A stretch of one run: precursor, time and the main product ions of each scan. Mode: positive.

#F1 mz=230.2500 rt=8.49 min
strong (>30%): 230.2501
medium (5-30%): 111.1197 112.1208 113.0763 148.0842 227.0085
weak (<5%): 131.0603 140.9761 184.8870

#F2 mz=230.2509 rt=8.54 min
strong (>30%): 109.1023 148.0905 160.1148 189.1146 208.9130 212.2326

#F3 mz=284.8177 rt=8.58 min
strong (>30%): 89.0604 128.1073 132.0701 212.1763 235.0417 239.1516 242.2832 244.1877 261.8965 261.9361 268.2941 279.8659 282.2838 283.1385

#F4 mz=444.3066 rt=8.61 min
strong (>30%): 199.0717 299.1667 399.2506
medium (5-30%): 149.0203 231.0914 231.1567 233.1723 298.9508 300.1707 324.8151 369.2167 400.2559 401.2547 425.3120
weak (<5%): 83.0820 87.0441 162.9080 216.0710 220.1082 299.0122 399.1715 411.1409

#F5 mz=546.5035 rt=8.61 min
strong (>30%): 89.0603 99.0032 103.0746 140.0684 173.1333 175.1467 191.0370 192.1837 203.1210 219.2237 223.1636 225.0465 257.8084 263.0776 310.2316 371.3640 416.8236 460.2556 528.4769 531.2959 543.5646 544.5648

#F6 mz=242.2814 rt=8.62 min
strong (>30%): 242.2836
weak (<5%): 84.0755 84.9310 85.1016 99.0459 99.1214 122.1018 123.1156 127.0495 130.0108 142.1557 143.1659 180.1402 184.2073 184.8900 186.2166 189.1109 195.1733 207.1247 223.8490 228.8664 240.3009

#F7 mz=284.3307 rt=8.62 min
strong (>30%): 284.3303
weak (<5%): 101.9687 103.0384 107.0135 109.1025 138.0544 152.0525 155.1069 156.8859 169.1277 201.0389 218.8640 224.1462 241.1011 251.0804 262.9307

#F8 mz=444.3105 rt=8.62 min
strong (>30%): 299.1597 399.2516
medium (5-30%): 101.0955 117.0882 199.0721 246.9733 300.1682 400.2605 427.3948
weak (<5%): 82.9456 92.0583 111.0466 139.1116 143.0103 162.9067 184.8906 243.1022 273.1702 277.0093 287.2312 305.9799 365.3066

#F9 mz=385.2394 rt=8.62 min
strong (>30%): 338.3427 383.2865 385.2338
medium (5-30%): 83.0781 85.1021 89.0609 103.1165 136.0661 177.1203 206.8892 225.0475 269.2552 282.2736 299.0510 301.9200 306.3243 340.3186 342.1848 361.9982 365.0672 371.2314 383.2006

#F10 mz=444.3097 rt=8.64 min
strong (>30%): 399.2511
medium (5-30%): 199.0713 299.1576 300.1710 400.2520
weak (<5%): 89.0618 102.0569 107.9695 115.0759 149.0215 204.0690 225.0941 263.1486 271.1483 281.1578 289.2015 305.8339 323.2681 393.2115 393.7321 428.3185 442.2876

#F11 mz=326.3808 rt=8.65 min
strong (>30%): 324.3619 326.3789
weak (<5%): 113.0528 126.9714 137.0206 147.0814 153.0611 161.9719 170.1557 181.1014 184.2062 195.1232 198.1853 205.0003 261.8991 267.2661 279.0522 281.2978 282.2829 303.6996 304.1593 321.8380

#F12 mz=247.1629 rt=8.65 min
strong (>30%): 124.0869
medium (5-30%): 124.0664 125.0892 148.0860 149.0883 165.1097 166.1136 247.1627
weak (<5%): 83.0624 106.0871 158.8924 196.8765 206.1412 222.9979

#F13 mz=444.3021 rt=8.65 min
strong (>30%): 399.2489
medium (5-30%): 199.0710 299.1655 300.1684 400.2560
weak (<5%): 83.0844 97.0520 101.0947 125.0059 145.1250 155.0281 192.8996 206.1900 233.1793 241.0822 317.0657 335.1759 342.1787 401.2562 403.8993 424.4434 427.3075

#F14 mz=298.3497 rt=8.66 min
strong (>30%): 298.3467
medium (5-30%): 229.1812 261.0783 283.1765
weak (<5%): 89.0641 112.0944 124.9961 215.8854 224.8758 240.1823 240.2499 255.8961 258.8981 275.1426 296.3339 296.6772

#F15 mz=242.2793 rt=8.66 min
strong (>30%): 84.0812 85.1007 93.0704 102.0157 123.1082 124.1232 138.0439 142.1515 143.1588 148.0216 156.1719 184.8827 192.9142 195.1355 231.9063 238.9107

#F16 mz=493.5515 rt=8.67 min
strong (>30%): 493.5473
medium (5-30%): 97.0765 97.0993 101.0640 127.0347 165.0505 177.1107 193.1198 211.2528 234.1136 267.1462 277.1775 302.8273 381.3332 400.7384 402.8282 412.0706 425.8431 455.2998 461.2149 474.3728 479.4077

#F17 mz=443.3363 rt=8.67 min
strong (>30%): 299.1598 399.2510 443.3323
medium (5-30%): 199.0773 335.0276 392.1122 400.2516 441.2275 441.3364
weak (<5%): 101.1005 133.0859 143.0065 148.1168 204.1269 221.0879 287.8497 301.1576 371.2262 393.4234 399.1718 419.2694 441.2990

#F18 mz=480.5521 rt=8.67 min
strong (>30%): 480.5534
medium (5-30%): 193.1523 321.7497 465.3678 478.5460
weak (<5%): 99.0813 125.0671 142.9421 176.1486 181.0799 182.9772 195.8544 207.1667 209.0366 214.9636 228.2066 242.2832 283.1663 354.7672 399.3008 422.2547 461.4142

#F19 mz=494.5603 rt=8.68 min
strong (>30%): 141.1610 177.1132 188.0360 194.9959 283.1795 327.1076 423.2511 435.3686 479.3893 486.9880 492.5432 492.9619
medium (5-30%): 133.0842 181.1746 186.1245 254.1449 345.8792 363.0714 367.1692 429.3122 466.7906 492.3792

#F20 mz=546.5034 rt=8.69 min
strong (>30%): 82.0380 87.0440 89.0631 90.9775 99.0838 101.0690 116.0789 133.0858 135.1191 177.1115 261.2089 273.1638 296.2558 319.2051 321.3282 389.2845 447.2895 471.3315 529.3918 531.2716 543.4274 544.5411

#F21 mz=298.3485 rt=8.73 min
strong (>30%): 298.3472
medium (5-30%): 199.0778 200.2384 253.0345 296.2861 296.3400
weak (<5%): 158.1889 184.8852 216.8767 234.9063 280.2210 283.1833 296.7870

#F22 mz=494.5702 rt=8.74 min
strong (>30%): 494.5659
medium (5-30%): 89.0591 479.3901 492.5492
weak (<5%): 85.1023 87.0422 97.0775 133.1027 171.0808 175.1515 203.1295 212.9878 243.2917 269.3093 287.2634 293.2592 297.1812 307.1145 403.3239 439.3920 489.1623 491.8741

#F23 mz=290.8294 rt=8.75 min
strong (>30%): 124.0889 167.0849 183.0317 186.2244 245.9596 262.0938 266.8677

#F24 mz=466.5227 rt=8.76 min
strong (>30%): 89.0586 117.0899 133.0836 166.9971 183.2168 199.0770 202.8241 210.0544 214.2517 238.1833 242.2798 264.1489 283.1772 298.7792 357.7232 381.3451 421.3555 448.4083 450.4018 451.0511 451.3553 464.2969

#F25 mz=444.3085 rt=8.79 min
strong (>30%): 399.2511
medium (5-30%): 199.0704 299.1595 300.1696 400.2528
weak (<5%): 101.0973 143.0095 243.0964

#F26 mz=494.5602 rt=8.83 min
strong (>30%): 494.5644
medium (5-30%): 479.3887 492.5497
weak (<5%): 87.0451 89.0611 127.1487 153.0043 155.1041 163.1494 223.0005 232.1292 242.2803 283.1860 299.1577 331.7168 341.3340 449.0660 455.2248 480.4010 481.4021 486.2998 492.1653

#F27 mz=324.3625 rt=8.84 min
strong (>30%): 324.3633
medium (5-30%): 191.1331 261.9669 322.3112 322.3421
weak (<5%): 85.1026 87.0448 88.0514 111.0788 137.0246 155.1040 168.9190 186.2024 215.0707 260.8450 279.1772 283.9471 284.8112 294.8754 302.8305 310.3551 322.2524

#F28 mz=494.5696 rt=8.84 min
strong (>30%): 494.5637
medium (5-30%): 479.3971 492.5546
weak (<5%): 82.0332 83.0877 87.0429 133.0820 133.1044 157.1151 226.0201 227.0291 239.1203 257.2654 267.1742 271.3388 282.2062 284.8158 309.0059 353.8724 399.2546 480.4052 491.5388

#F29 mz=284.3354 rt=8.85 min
strong (>30%): 284.3315
weak (<5%): 138.0989 162.0290 205.1011 207.1035 213.8860 220.8741 239.1985 242.2817 247.0938 259.9001 280.9128

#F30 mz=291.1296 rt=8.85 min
strong (>30%): 291.1329
medium (5-30%): 167.1070 183.0328 185.0535 186.0942 227.9972 261.0737 262.0895 263.0958
weak (<5%): 80.9452 132.9274 171.1363 184.0482 249.0568

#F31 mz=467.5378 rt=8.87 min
strong (>30%): 467.5403
medium (5-30%): 133.0835 134.0880 145.1169 242.2829 422.3528 431.0932 449.3797 450.3931 451.3611 452.3597 465.2476
weak (<5%): 85.0990 117.0922 141.1689 156.1787 197.0799 235.0848 239.1444 279.1329 292.9696 305.9192

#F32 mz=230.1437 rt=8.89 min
strong (>30%): 130.0647 149.0664 162.1001 190.9050 212.2344 212.9669 213.0013 213.8295 216.0401

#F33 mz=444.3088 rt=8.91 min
strong (>30%): 299.1611 399.2503
medium (5-30%): 101.0958 199.0736 200.0774 400.2545
weak (<5%): 89.0615 143.0121 149.0240 205.1434 238.1529 243.0980 251.2044 300.1678 321.7310 338.2877 399.0864 401.2573 424.2436 424.4546 441.3123 442.3175

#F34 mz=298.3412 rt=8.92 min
strong (>30%): 113.0598 114.9464 125.0992 140.8686 158.1913 161.1320 180.0445 184.8825 186.2235 188.9110 199.0796 202.8996 279.2363 283.1978

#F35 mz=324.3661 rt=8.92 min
strong (>30%): 324.3635
medium (5-30%): 87.0437 186.2209 296.3537 322.3475
weak (<5%): 77.0419 85.1028 97.0968 107.9652 213.8623 215.2535 224.1689 225.1954 250.2281 261.8191 270.2596 281.8290 282.8636 292.8357 307.1794

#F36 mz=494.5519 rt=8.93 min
strong (>30%): 87.0415 89.0616 133.0872 309.1009 365.1677 421.2242 477.2997 492.5521
medium (5-30%): 132.0942 202.0325 206.1229 207.1095 235.1097 242.2969 271.3004 279.1935 283.1766 284.1881 284.2748 285.2839 470.8038 479.3592

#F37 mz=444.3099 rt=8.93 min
strong (>30%): 399.2495
medium (5-30%): 101.0973 199.0730 299.1613 400.2519
weak (<5%): 83.0854 143.0067 300.1588 442.3089

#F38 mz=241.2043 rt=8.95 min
strong (>30%): 241.2048
medium (5-30%): 81.0692 85.1025 123.1144 142.1611 234.9436 236.8796
weak (<5%): 82.0745 85.0661 111.1152 119.0615 124.1170 140.1383 186.2268 187.8437 190.0487 191.9056 195.1183 203.1344

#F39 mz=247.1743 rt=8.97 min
strong (>30%): 124.0874
medium (5-30%): 125.0863 189.1112 206.1378
weak (<5%): 84.0805 132.9578 148.0867 168.1092 190.1160 230.1185

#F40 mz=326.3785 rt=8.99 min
strong (>30%): 324.3593 326.3799
medium (5-30%): 186.2199
weak (<5%): 85.1005 87.0416 90.9798 99.0424 117.0902 137.0212 210.1284 215.0688 219.1201 235.8975 276.8458 282.1339 282.2822 282.8580 283.1537 283.2847 287.1337 310.3133 324.7332

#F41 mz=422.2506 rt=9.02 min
strong (>30%): 146.9807 221.0556 321.1451
medium (5-30%): 89.0618 118.8513 133.0808 141.0887 149.0281 175.0977 195.1178 196.1245 203.0442 241.9437 319.2252 322.1498 341.2820 352.1459 377.3285 405.3260 405.3605
weak (<5%): 360.2622

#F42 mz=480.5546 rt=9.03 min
strong (>30%): 480.5536
medium (5-30%): 85.1024 227.1967 283.1760 465.3773 466.3816
weak (<5%): 80.9463 82.9477 124.0884 145.0506 212.2353 221.1375 239.1510 283.2648 297.0862 297.1417 315.2748 413.2465 439.3131 441.2838 442.2939 476.3191

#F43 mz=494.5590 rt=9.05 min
strong (>30%): 494.5662
medium (5-30%): 133.0861 479.4060 492.5481
weak (<5%): 85.1046 87.0471 123.0815 137.0083 137.0477 177.1081 190.0209 199.1036 270.3118 274.1880 313.2040 357.1095 365.1652 384.7430 421.2223 438.9982 477.2920 480.3992

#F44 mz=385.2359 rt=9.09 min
strong (>30%): 383.2766 383.3104 385.2366
medium (5-30%): 90.0534 90.9741 133.0910 177.1597 282.2883 283.1488 338.3544 341.8058 347.8019 359.1687 366.3331 367.1540 383.1987
weak (<5%): 87.0443 117.0893 195.1255 284.2622 291.2676 383.4502

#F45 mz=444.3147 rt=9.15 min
strong (>30%): 399.2511
medium (5-30%): 101.0987 199.0742 299.1624 300.1684 400.2513
weak (<5%): 200.0819 225.0929 401.2521

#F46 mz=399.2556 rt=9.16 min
strong (>30%): 199.0728 299.1613 399.2509
medium (5-30%): 101.0953 200.0762 300.1657
weak (<5%): 83.0869 143.0122 243.0985

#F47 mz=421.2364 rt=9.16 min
strong (>30%): 421.2330
medium (5-30%): 146.9815 321.1438
weak (<5%): 90.0612 141.0897 149.9859 150.0285 195.1250 195.1684 203.0448 221.0549 222.0431 319.2543 321.0909 322.1524 323.1498 355.9986 375.9298 405.3612 419.2776

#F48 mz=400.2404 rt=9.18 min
strong (>30%): 199.0734 299.1613
medium (5-30%): 83.0855 101.0957 143.0095 200.0773 300.1651
weak (<5%): 98.9843 124.9990 225.0913 243.0975

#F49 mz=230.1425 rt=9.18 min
strong (>30%): 148.0914 230.1391
medium (5-30%): 90.9764 155.1440 190.8962

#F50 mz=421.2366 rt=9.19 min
strong (>30%): 421.2329
medium (5-30%): 146.9817 221.0555 321.1429
weak (<5%): 89.0594 133.0867 141.0897 149.0219 203.0435 239.1473 322.1450 323.1454 405.3598 419.2788

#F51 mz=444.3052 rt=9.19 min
strong (>30%): 399.2497
medium (5-30%): 101.0971 199.0721 299.1623 400.2522
weak (<5%): 83.0857 89.0595 98.9819 200.0759 300.1698 309.2117 343.1861 354.0885 399.1450

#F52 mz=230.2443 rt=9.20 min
strong (>30%): 230.2468
medium (5-30%): 148.0907 157.9903 190.9095 212.2367 213.2378
weak (<5%): 205.0004

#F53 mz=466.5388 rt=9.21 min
strong (>30%): 466.5354
medium (5-30%): 239.1480 399.2502 451.3592
weak (<5%): 85.1023 87.0422 89.0618 109.1005 131.0681 133.0903 149.0259 240.1559 257.2493 267.1479 283.1756 335.2907 399.8041 421.3496 449.3896 464.3050 464.3417 464.4504

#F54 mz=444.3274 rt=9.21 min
strong (>30%): 399.2505
medium (5-30%): 199.0733 299.1612 300.1617 400.2600 401.2569
weak (<5%): 83.0856 101.0945 124.9988 177.1144 244.0956 249.1280 265.1673 400.2123 442.3018

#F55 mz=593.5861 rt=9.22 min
strong (>30%): 310.3104
medium (5-30%): 83.9860 85.0988 87.0432 227.2001 231.0675 282.2820 309.3270 311.3090 326.1537 327.3350 328.3419 447.2687 573.3810 578.2917 590.3848 590.4262 590.5561 590.7368 591.3818 591.4340 591.6055

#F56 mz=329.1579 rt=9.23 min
strong (>30%): 327.3782
medium (5-30%): 90.9801 91.0570 187.2263 201.2060 215.0742 240.2690 268.2688 273.2220 282.2923 283.1566 310.1381 326.3719 326.4011 327.2301 327.3444 329.1545
weak (<5%): 137.0171 225.0773 282.2348 282.2691 310.3188

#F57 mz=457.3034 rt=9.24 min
strong (>30%): 115.0745 133.0853 315.1751 437.3533 438.3487 441.3228 455.3237 457.2997
medium (5-30%): 105.0739 121.0620 122.0662 255.1381 316.2069 322.3108 399.2489 402.9954 408.2054 411.2761 413.2094 442.3393 454.3234 455.2690

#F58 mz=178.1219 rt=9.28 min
strong (>30%): 178.1208
medium (5-30%): 119.0494 133.1007
weak (<5%): 91.0519

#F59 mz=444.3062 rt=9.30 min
strong (>30%): 399.2495
medium (5-30%): 199.0723 299.1610 400.2527
weak (<5%): 143.0118 225.0856 300.1650 311.3019 401.2582 442.3276

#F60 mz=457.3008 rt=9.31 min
strong (>30%): 115.0748 315.1800 437.3498 441.3067 455.3299 457.2960
medium (5-30%): 89.0616 118.9984 121.0584 153.1150 165.0740 166.0924 219.1647 247.2115 284.8207 339.3268 354.9841 361.3340 403.2206 403.2871 437.3807 455.1870

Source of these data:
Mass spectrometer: maXis
Study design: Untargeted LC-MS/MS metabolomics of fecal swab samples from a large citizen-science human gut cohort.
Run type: blank
Title: AmericanGut3K dataset
Tags: Fecal
Repository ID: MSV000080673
